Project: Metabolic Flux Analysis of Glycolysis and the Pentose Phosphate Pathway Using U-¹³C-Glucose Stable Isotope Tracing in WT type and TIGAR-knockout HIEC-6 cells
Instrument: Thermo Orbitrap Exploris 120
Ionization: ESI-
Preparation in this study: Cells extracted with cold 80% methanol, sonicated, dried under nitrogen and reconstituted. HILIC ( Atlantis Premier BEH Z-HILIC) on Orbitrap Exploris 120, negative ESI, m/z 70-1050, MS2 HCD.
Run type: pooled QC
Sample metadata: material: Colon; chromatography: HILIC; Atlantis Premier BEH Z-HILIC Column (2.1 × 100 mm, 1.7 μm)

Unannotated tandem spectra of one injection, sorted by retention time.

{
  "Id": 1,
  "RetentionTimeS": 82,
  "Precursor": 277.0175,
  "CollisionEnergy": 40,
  "peak_mz": [52.987,79.976,93.035,103.093,176.930,194.940,201.071,202.079,203.087,277.019],
  "relInt": [3,4,38,3,6,6,30,100,95,11]
}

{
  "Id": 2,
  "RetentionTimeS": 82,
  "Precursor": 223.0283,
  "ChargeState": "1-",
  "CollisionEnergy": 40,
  "peak_mz": [65.967,74.991,93.001,94.001,124.083,142.817,150.010,201.071,202.079,202.975,203.087],
  "relInt": [3,6,9,5,3,3,8,26,95,4,100]
}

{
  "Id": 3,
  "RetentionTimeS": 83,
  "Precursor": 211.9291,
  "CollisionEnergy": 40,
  "peak_mz": [59.014,63.963,64.970,108.926,126.905,141.002,152.916,167.928,169.908,185.940,187.920,201.072,202.079,203.087],
  "relInt": [15,8,11,9,4,6,11,31,16,24,10,38,100,96]
}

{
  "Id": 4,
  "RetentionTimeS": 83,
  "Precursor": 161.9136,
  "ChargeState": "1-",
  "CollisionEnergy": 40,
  "peak_mz": [115.921,116.929,117.929,118.927,143.925,158.880,161.914],
  "relInt": [100,3,58,3,11,3,22]
}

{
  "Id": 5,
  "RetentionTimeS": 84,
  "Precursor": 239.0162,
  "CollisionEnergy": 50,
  "peak_mz": [59.014,74.991,91.022,93.001,116.929,142.925,149.009,157.013,176.896,194.906,201.072,202.079,203.087,223.028],
  "relInt": [12,20,12,7,33,7,9,6,5,21,15,53,55,100]
}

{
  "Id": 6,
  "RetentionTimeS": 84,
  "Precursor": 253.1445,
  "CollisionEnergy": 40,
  "peak_mz": [56.034,80.016,94.857,175.076,201.031,201.072,202.079,203.087,208.978,209.155],
  "relInt": [2,3,3,3,3,27,98,100,4,22]
}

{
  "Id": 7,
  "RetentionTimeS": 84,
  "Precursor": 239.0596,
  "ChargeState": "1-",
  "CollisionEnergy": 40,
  "peak_mz": [59.014,74.991,91.022,93.002,115.921,116.929,142.926,149.011,157.014,194.906,201.071,202.079,203.087,223.028],
  "relInt": [9,3,8,5,3,19,5,3,6,18,13,47,44,100]
}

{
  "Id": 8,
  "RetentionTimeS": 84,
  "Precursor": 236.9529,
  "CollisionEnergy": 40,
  "peak_mz": [59.014,60.017,89.978,99.926,116.929,133.968,162.916,177.959,192.987,194.981,201.032,201.072,202.079,203.087],
  "relInt": [100,8,2,2,48,6,3,6,2,3,2,18,50,59]
}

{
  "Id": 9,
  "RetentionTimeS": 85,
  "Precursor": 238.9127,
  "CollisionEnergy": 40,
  "peak_mz": [59.014,61.989,74.991,91.022,116.929,142.925,149.010,157.014,194.906,201.073,202.079,203.087,223.029,238.914],
  "relInt": [12,5,8,9,23,6,4,4,19,10,51,46,100,5]
}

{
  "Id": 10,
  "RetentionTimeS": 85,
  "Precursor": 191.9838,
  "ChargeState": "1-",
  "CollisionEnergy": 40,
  "peak_mz": [58.907,59.014,91.056,148.079],
  "relInt": [11,100,81,10]
}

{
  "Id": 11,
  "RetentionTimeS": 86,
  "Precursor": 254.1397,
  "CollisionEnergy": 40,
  "peak_mz": [59.079,98.107,167.072,180.067,197.070,201.072,202.079,203.087,210.160,254.141],
  "relInt": [3,3,8,20,6,27,99,100,4,11]
}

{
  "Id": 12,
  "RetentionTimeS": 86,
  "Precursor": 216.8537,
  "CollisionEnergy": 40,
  "peak_mz": [59.014,61.988,100.934,116.929,132.982,135.031,174.992,199.851,201.071,202.079,203.087,216.854],
  "relInt": [100,3,13,34,2,3,26,47,30,75,81,27]
}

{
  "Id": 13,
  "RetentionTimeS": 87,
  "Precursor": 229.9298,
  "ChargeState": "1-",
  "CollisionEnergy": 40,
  "peak_mz": [68.885,69.879,197.908,201.071,202.079,203.087],
  "relInt": [3,3,3,32,93,100]
}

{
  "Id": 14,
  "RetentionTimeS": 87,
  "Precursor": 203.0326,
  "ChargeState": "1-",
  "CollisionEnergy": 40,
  "peak_mz": [59.014,117.929,121.030,128.101,162.056,173.063,201.072],
  "relInt": [35,12,100,8,8,8,78]
}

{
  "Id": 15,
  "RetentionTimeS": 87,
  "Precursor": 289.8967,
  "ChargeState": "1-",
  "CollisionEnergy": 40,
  "peak_mz": [201.072,202.079,203.087,227.897,229.875,245.906,288.227,289.893],
  "relInt": [35,92,100,10,5,7,3,9]
}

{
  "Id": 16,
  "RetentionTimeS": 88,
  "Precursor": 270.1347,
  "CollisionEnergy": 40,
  "peak_mz": [54.016,92.066,99.039,139.077,201.071,202.056,202.079,202.980,203.086,225.974,270.135],
  "relInt": [3,3,4,4,32,7,94,4,100,3,9]
}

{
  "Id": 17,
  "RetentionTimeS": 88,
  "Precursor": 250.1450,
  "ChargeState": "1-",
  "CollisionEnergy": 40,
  "peak_mz": [66.950,158.945,201.071,201.987,202.079,203.087,250.145],
  "relInt": [3,4,32,4,89,100,47]
}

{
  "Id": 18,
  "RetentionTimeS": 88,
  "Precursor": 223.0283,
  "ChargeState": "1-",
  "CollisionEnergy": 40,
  "peak_mz": [51.003,57.075,61.988,74.991,75.990,93.001,149.010,150.010,201.072,202.079,203.087,207.996],
  "relInt": [3,3,5,13,6,6,5,7,28,100,96,4]
}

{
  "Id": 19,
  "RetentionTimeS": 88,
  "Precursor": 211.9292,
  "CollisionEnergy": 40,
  "peak_mz": [59.014,63.963,64.970,108.926,141.002,148.114,152.916,167.928,169.908,185.940,187.919,201.072,202.079,203.087],
  "relInt": [19,6,17,12,7,8,12,41,20,25,16,40,96,100]
}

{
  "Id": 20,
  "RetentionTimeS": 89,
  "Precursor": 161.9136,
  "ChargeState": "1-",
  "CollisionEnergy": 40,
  "peak_mz": [115.921,116.929,117.929,118.926,143.925,161.914],
  "relInt": [100,4,50,3,12,24]
}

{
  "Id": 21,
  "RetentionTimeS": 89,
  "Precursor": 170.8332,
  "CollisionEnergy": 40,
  "peak_mz": [66.010,170.834],
  "relInt": [24,100]
}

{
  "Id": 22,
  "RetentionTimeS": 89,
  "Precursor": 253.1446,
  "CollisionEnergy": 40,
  "peak_mz": [195.861,201.072,202.059,202.079,203.051,203.087,209.154],
  "relInt": [3,34,2,100,4,99,25]
}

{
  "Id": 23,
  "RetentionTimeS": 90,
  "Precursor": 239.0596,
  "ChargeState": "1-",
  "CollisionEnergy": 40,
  "peak_mz": [59.014,61.988,74.991,91.022,93.002,116.929,142.926,149.010,194.906,201.071,202.079,203.087,223.029,223.058],
  "relInt": [11,5,3,11,6,18,5,4,17,12,41,42,100,2]
}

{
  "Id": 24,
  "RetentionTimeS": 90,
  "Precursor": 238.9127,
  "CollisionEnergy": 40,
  "peak_mz": [59.014,74.991,91.022,93.001,116.929,142.925,149.010,176.896,194.906,201.072,202.079,203.086,223.028,238.913],
  "relInt": [13,10,10,3,25,5,5,3,15,13,41,43,100,4]
}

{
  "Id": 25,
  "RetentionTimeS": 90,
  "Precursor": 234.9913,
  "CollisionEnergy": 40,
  "peak_mz": [59.014,87.983,100.934,115.921,131.973,168.960,168.988,174.955,175.962,190.986,198.971,201.072,202.079,203.087],
  "relInt": [100,3,32,2,8,2,1,1,5,1,5,9,21,21]
}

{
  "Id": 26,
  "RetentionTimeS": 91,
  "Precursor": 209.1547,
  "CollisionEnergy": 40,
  "peak_mz": [74.097,99.926,120.022,121.030,134.895,161.805,194.223,201.072,202.054,202.079,203.087,209.155],
  "relInt": [1,2,22,100,2,1,1,14,2,41,38,20]
}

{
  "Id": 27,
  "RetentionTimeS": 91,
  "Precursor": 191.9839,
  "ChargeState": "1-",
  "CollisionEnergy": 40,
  "peak_mz": [59.014,74.025,91.056],
  "relInt": [100,44,10]
}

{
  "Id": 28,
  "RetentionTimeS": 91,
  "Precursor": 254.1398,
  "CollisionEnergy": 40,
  "peak_mz": [104.961,167.072,180.067,197.070,201.071,202.079,203.087,210.159,254.141],
  "relInt": [3,11,21,4,36,99,100,6,14]
}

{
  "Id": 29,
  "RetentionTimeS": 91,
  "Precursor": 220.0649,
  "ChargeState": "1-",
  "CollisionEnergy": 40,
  "peak_mz": [59.014,61.988,128.072,138.868,172.061,201.071,202.058,202.079,203.087,220.064],
  "relInt": [4,19,5,3,5,33,2,99,100,22]
}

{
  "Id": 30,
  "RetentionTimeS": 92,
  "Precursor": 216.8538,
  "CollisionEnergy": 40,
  "peak_mz": [59.014,61.988,72.037,86.029,116.929,132.982,174.993,199.851,201.071,202.079,203.087,216.854],
  "relInt": [100,4,2,2,25,3,27,35,23,59,62,19]
}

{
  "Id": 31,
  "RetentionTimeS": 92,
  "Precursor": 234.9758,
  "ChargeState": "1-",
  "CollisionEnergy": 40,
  "peak_mz": [59.014,60.017,89.979,116.928,124.015,133.968,162.915,174.050,177.960,194.982,201.072,202.079,203.087],
  "relInt": [100,7,2,41,2,5,2,2,3,3,13,43,43]
}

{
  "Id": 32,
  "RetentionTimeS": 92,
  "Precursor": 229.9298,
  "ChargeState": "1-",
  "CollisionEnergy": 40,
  "peak_mz": [72.973,201.072,202.079,203.087],
  "relInt": [4,28,100,99]
}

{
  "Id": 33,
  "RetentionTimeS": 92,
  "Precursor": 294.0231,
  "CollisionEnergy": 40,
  "peak_mz": [61.988,65.016,121.030,201.072,202.079,203.087,209.046,222.159],
  "relInt": [44,3,11,29,95,100,4,4]
}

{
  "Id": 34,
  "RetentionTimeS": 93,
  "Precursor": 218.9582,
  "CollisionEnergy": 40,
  "peak_mz": [53.024,55.979,59.014,115.955,159.946,162.916,174.970,201.072,201.850,202.057,202.079,203.087],
  "relInt": [2,3,4,9,9,5,6,38,3,2,100,95]
}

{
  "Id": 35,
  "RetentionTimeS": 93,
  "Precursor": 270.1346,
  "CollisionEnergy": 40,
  "peak_mz": [138.069,139.077,201.071,202.079,203.052,203.087,270.136],
  "relInt": [3,3,31,97,3,100,7]
}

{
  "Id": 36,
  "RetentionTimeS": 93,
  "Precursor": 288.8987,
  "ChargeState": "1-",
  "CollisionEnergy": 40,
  "peak_mz": [101.990,174.983,201.072,202.079,203.087,209.245,229.887,244.910,288.897],
  "relInt": [3,4,33,100,87,3,12,6,4]
}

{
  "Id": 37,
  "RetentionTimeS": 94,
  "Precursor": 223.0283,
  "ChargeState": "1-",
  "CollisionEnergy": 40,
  "peak_mz": [61.988,74.991,93.001,149.009,150.009,201.071,202.079,202.978,203.087,207.997],
  "relInt": [6,7,11,5,8,32,95,3,100,7]
}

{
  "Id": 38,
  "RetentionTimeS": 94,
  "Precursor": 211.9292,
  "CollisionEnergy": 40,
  "peak_mz": [59.014,61.988,63.963,64.971,100.934,148.114,152.917,167.928,169.909,185.941,187.920,201.071,202.079,203.087],
  "relInt": [9,4,8,9,5,4,8,24,12,16,8,32,97,100]
}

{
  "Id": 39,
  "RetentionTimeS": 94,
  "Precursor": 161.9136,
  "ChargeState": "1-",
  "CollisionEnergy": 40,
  "peak_mz": [61.988,99.926,115.921,117.929,161.914],
  "relInt": [2,1,100,3,19]
}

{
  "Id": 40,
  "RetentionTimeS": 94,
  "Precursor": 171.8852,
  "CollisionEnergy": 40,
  "peak_mz": [61.988,125.893,171.885],
  "relInt": [68,100,15]
}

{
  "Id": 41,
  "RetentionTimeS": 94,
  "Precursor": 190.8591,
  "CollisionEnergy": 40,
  "peak_mz": [61.989,80.917,131.973,144.866,190.859],
  "relInt": [9,3,5,100,3]
}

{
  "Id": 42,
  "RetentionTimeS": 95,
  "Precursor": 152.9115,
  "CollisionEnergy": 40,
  "peak_mz": [61.989,68.992,90.924,106.919],
  "relInt": [4,1,2,100]
}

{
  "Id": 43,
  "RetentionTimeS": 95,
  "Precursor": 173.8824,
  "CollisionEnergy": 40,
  "peak_mz": [61.988,67.848,69.462,77.250,105.434,127.890,136.558,173.883],
  "relInt": [65,4,6,4,4,100,4,12]
}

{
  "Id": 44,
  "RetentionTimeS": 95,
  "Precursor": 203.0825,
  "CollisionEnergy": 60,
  "peak_mz": [59.014,60.886,100.926,117.929,176.101,201.071],
  "relInt": [15,8,16,61,8,100]
}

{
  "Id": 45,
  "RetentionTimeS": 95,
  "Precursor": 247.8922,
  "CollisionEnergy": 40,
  "peak_mz": [61.988,63.993,123.916,155.906,201.071,201.899,202.079,203.087,247.893],
  "relInt": [100,4,2,2,3,22,8,8,18]
}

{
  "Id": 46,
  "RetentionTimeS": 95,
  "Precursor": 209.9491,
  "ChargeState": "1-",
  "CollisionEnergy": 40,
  "peak_mz": [61.988,201.072,202.079,203.087,209.949],
  "relInt": [100,2,7,8,38]
}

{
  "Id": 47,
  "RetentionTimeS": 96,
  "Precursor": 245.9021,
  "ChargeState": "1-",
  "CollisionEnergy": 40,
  "peak_mz": [61.988,63.993,121.919,153.909,199.902,201.071,202.079,203.087],
  "relInt": [100,1,1,3,22,1,6,5]
}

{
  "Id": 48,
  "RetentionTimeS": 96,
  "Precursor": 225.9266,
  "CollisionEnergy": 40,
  "peak_mz": [61.988,201.072,202.079,203.087,225.927],
  "relInt": [100,5,16,13,32]
}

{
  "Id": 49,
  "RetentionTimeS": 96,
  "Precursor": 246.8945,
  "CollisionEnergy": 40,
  "peak_mz": [61.988,62.985,63.993,106.918,108.923,152.911,154.917,198.904,199.902,200.905,201.071,202.079,203.087,246.894],
  "relInt": [100,5,4,12,5,6,7,5,2,30,5,13,14,18]
}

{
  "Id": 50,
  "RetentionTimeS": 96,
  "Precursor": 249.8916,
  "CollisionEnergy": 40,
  "peak_mz": [61.988,63.993,125.916,157.906,201.072,202.056,202.079,203.087,203.899,203.923,249.892],
  "relInt": [100,3,1,2,7,1,22,22,21,2,17]
}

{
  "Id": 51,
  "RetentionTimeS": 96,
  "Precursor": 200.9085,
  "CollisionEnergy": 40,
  "peak_mz": [59.014,61.988,63.993,106.919,108.923,116.929,152.911,154.916,200.910],
  "relInt": [49,76,38,100,74,4,25,42,13]
}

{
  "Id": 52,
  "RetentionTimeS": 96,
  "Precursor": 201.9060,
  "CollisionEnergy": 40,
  "peak_mz": [59.014,61.988,98.009,99.926,116.929,116.963,201.906],
  "relInt": [2,17,1,5,100,1,2]
}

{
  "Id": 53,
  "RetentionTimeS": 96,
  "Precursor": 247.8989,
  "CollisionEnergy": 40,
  "peak_mz": [61.988,63.993,123.917,155.906,201.072,201.900,202.079,203.087],
  "relInt": [100,5,2,2,3,21,7,7]
}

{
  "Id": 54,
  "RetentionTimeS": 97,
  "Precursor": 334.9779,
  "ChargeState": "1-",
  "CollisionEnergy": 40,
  "peak_mz": [61.988,115.929,126.142,201.072,202.079,202.976,203.087,207.915,212.104,212.911,238.052,242.968,334.978],
  "relInt": [66,26,3,25,100,3,94,32,3,3,3,4,10]
}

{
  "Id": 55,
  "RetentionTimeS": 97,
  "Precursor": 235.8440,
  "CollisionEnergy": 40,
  "peak_mz": [59.014,60.017,99.926,132.971,176.961,189.851,191.984,201.071,202.079,203.087,235.844],
  "relInt": [100,1,1,3,3,14,7,6,18,18,2]
}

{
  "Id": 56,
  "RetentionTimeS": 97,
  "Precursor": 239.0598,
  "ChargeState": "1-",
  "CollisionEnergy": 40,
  "peak_mz": [59.014,61.988,74.991,91.022,93.001,116.929,194.907,201.072,202.079,202.977,203.087,206.997,223.028,223.057],
  "relInt": [12,17,7,10,3,4,3,16,47,2,48,3,100,2]
}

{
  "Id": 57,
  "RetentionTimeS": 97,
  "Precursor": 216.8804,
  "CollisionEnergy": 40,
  "peak_mz": [59.014,61.988,116.929,124.895,125.892,170.888,171.887,174.993,199.851,201.072,202.079,203.087,216.881],
  "relInt": [77,100,17,7,3,36,4,26,25,19,59,61,11]
}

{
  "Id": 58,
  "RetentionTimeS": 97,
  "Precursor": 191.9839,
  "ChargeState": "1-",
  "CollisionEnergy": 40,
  "peak_mz": [59.014,61.988,145.866,146.863],
  "relInt": [100,17,23,15]
}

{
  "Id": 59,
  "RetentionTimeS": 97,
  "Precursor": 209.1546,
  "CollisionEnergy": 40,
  "peak_mz": [61.988,201.072,202.079,203.086,209.154],
  "relInt": [36,31,100,85,34]
}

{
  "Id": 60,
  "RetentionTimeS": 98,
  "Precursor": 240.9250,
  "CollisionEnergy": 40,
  "peak_mz": [59.014,61.988,129.049,154.809,197.155,201.072,202.079,203.087,217.082,225.026,225.285],
  "relInt": [10,60,3,3,4,37,100,98,3,25,3]
}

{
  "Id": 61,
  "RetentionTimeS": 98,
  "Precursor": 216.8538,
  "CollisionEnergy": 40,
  "peak_mz": [59.014,61.988,116.929,124.896,170.887,174.993,199.851,201.072,202.079,203.087,216.854],
  "relInt": [100,51,23,2,21,32,30,20,57,58,20]
}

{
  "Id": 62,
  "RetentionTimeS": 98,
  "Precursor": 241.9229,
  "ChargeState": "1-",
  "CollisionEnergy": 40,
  "peak_mz": [61.988,100.115,160.017,201.072,202.079,202.978,203.087],
  "relInt": [33,3,3,34,94,5,100]
}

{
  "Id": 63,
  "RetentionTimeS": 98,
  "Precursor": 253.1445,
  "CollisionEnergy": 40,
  "peak_mz": [56.048,194.897,201.072,202.058,202.079,203.087,209.155],
  "relInt": [3,3,27,3,100,92,17]
}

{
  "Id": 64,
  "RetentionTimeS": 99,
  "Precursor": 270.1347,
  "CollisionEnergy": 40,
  "peak_mz": [90.004,139.077,201.071,202.079,202.103,203.087,207.103,270.135],
  "relInt": [4,5,33,100,6,98,4,11]
}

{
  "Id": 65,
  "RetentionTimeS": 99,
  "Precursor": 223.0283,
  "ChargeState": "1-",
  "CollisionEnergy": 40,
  "peak_mz": [74.991,75.990,93.001,149.010,150.010,167.163,201.072,202.079,202.977,203.087,207.997],
  "relInt": [12,6,5,3,8,4,27,100,3,93,9]
}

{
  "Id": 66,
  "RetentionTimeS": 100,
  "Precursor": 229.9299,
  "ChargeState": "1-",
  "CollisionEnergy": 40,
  "peak_mz": [101.994,129.979,201.071,202.079,203.087],
  "relInt": [4,4,38,100,100]
}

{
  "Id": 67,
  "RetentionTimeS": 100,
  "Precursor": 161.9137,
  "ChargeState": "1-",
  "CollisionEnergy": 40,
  "peak_mz": [66.010,100.859,115.921,117.929,118.925,120.032,143.926,161.913],
  "relInt": [3,2,100,52,3,3,8,17]
}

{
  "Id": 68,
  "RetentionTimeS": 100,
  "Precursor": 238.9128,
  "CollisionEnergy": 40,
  "peak_mz": [59.014,61.988,74.991,91.022,116.929,142.925,149.010,194.906,201.071,202.079,203.087,223.028,223.057,238.914],
  "relInt": [16,6,6,8,21,6,4,16,15,47,49,100,3,4]
}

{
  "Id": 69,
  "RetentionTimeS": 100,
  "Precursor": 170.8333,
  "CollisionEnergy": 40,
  "peak_mz": [66.010,145.027,170.833],
  "relInt": [13,10,100]
}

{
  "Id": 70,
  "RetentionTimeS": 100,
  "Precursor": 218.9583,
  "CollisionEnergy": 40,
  "peak_mz": [59.014,105.850,115.956,159.945,162.916,174.969,201.071,202.079,203.087],
  "relInt": [7,4,14,12,9,10,34,100,98]
}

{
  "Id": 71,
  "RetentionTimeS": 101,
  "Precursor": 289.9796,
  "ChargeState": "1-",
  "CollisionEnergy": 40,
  "peak_mz": [99.926,100.934,116.929,188.084,201.071,202.079,203.087,227.897,229.876,230.885,232.777,245.908,289.981],
  "relInt": [10,30,7,4,33,100,92,9,6,8,4,8,5]
}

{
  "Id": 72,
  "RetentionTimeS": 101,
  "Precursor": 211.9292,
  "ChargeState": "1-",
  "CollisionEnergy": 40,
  "peak_mz": [59.014,63.963,64.970,108.926,141.002,146.098,152.916,167.928,169.909,185.940,187.919,201.072,202.079,203.087],
  "relInt": [22,8,10,10,7,5,14,36,19,49,17,34,87,100]
}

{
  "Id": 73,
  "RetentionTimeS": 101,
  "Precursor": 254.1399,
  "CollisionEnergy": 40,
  "peak_mz": [167.072,167.940,180.066,197.070,201.071,202.079,203.087,206.019,254.141],
  "relInt": [12,4,24,4,39,100,96,4,13]
}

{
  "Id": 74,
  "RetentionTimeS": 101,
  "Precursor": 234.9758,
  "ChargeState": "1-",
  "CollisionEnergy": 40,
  "peak_mz": [59.014,60.017,89.978,116.929,133.968,177.959,192.987,194.982,201.071,202.056,202.079,202.103,203.087],
  "relInt": [100,7,3,34,6,5,1,4,12,3,30,2,30]
}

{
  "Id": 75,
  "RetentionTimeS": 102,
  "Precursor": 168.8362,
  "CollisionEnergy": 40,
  "peak_mz": [55.075,72.856,75.462,79.784,81.753,116.514,163.436,168.836],
  "relInt": [14,12,13,12,14,13,14,100]
}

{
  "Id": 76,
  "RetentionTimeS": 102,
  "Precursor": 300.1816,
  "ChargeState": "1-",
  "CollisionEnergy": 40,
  "peak_mz": [99.009,165.923,201.072,202.079,203.087],
  "relInt": [27,4,30,94,100]
}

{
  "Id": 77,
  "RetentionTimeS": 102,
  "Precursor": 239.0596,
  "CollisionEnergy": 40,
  "peak_mz": [59.014,61.988,74.991,91.022,93.001,116.929,142.925,149.010,194.906,201.071,202.079,203.087,206.997,223.028],
  "relInt": [18,6,3,10,7,20,3,5,14,14,44,37,3,100]
}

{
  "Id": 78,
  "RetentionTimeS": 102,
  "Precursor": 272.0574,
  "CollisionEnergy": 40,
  "peak_mz": [142.051,148.044,149.919,151.900,167.929,169.910,185.940,187.920,190.055,201.072,202.079,203.087,211.920,229.930],
  "relInt": [5,7,4,4,46,16,22,6,29,27,96,100,18,49]
}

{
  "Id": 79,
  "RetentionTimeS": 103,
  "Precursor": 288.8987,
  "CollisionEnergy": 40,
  "peak_mz": [93.921,137.973,201.072,202.079,203.087,221.899,229.887,244.910,246.889,288.897],
  "relInt": [4,4,31,100,96,4,24,10,4,6]
}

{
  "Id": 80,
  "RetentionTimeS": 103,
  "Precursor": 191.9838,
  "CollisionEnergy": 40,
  "peak_mz": [59.014,80.952,132.971,150.039,176.960],
  "relInt": [100,7,7,14,11]
}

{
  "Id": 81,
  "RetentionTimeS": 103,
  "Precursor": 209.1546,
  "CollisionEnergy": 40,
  "peak_mz": [201.072,202.079,203.087,209.155],
  "relInt": [30,91,100,37]
}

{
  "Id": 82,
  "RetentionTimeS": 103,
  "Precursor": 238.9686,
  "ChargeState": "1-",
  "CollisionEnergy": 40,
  "peak_mz": [59.014,61.989,74.991,91.022,116.929,142.926,149.010,176.895,194.906,201.072,202.079,203.087,223.029,223.057],
  "relInt": [19,6,6,10,21,5,3,3,13,13,49,52,100,4]
}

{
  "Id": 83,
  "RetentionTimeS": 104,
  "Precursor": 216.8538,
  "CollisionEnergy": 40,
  "peak_mz": [59.014,61.988,78.919,80.917,116.929,132.983,174.993,199.851,201.071,202.079,202.103,203.087,206.048,216.854],
  "relInt": [100,3,2,3,11,3,30,14,14,41,2,39,1,11]
}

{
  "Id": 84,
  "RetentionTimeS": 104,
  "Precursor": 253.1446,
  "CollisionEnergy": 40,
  "peak_mz": [60.091,62.009,68.929,201.071,202.079,203.053,203.087,209.155],
  "relInt": [3,3,3,33,100,3,95,16]
}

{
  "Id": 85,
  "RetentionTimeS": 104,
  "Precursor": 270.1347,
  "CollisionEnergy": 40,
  "peak_mz": [80.951,138.069,139.077,195.139,201.072,202.079,203.087,216.946,270.136],
  "relInt": [3,4,4,3,36,88,100,3,5]
}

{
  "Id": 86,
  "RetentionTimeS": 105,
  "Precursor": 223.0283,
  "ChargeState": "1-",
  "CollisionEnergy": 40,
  "peak_mz": [61.988,74.991,75.990,93.001,150.010,192.975,201.071,202.079,202.977,203.050,203.087,207.997],
  "relInt": [3,10,3,4,6,3,29,100,4,3,93,5]
}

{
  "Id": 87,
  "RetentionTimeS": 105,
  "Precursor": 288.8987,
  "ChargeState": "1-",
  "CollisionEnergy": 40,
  "peak_mz": [82.897,201.072,202.079,202.103,203.087,227.898,230.884,245.907],
  "relInt": [3,25,100,5,100,10,4,5]
}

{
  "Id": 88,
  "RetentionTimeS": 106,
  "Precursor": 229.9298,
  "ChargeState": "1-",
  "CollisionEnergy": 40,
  "peak_mz": [58.972,201.071,202.079,203.087],
  "relInt": [3,36,100,96]
}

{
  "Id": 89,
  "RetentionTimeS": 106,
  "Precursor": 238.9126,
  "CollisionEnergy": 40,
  "peak_mz": [59.014,61.989,74.991,91.022,116.929,142.925,149.009,194.906,201.071,202.079,203.087,223.000,223.028,238.913],
  "relInt": [26,6,8,7,20,6,4,18,16,52,52,3,100,5]
}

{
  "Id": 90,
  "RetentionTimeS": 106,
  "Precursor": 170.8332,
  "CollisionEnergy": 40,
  "peak_mz": [86.103,170.833],
  "relInt": [7,100]
}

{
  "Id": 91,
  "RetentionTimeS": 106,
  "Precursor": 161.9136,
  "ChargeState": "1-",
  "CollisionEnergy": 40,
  "peak_mz": [115.921,117.929,120.031,143.926,161.914],
  "relInt": [100,61,5,7,19]
}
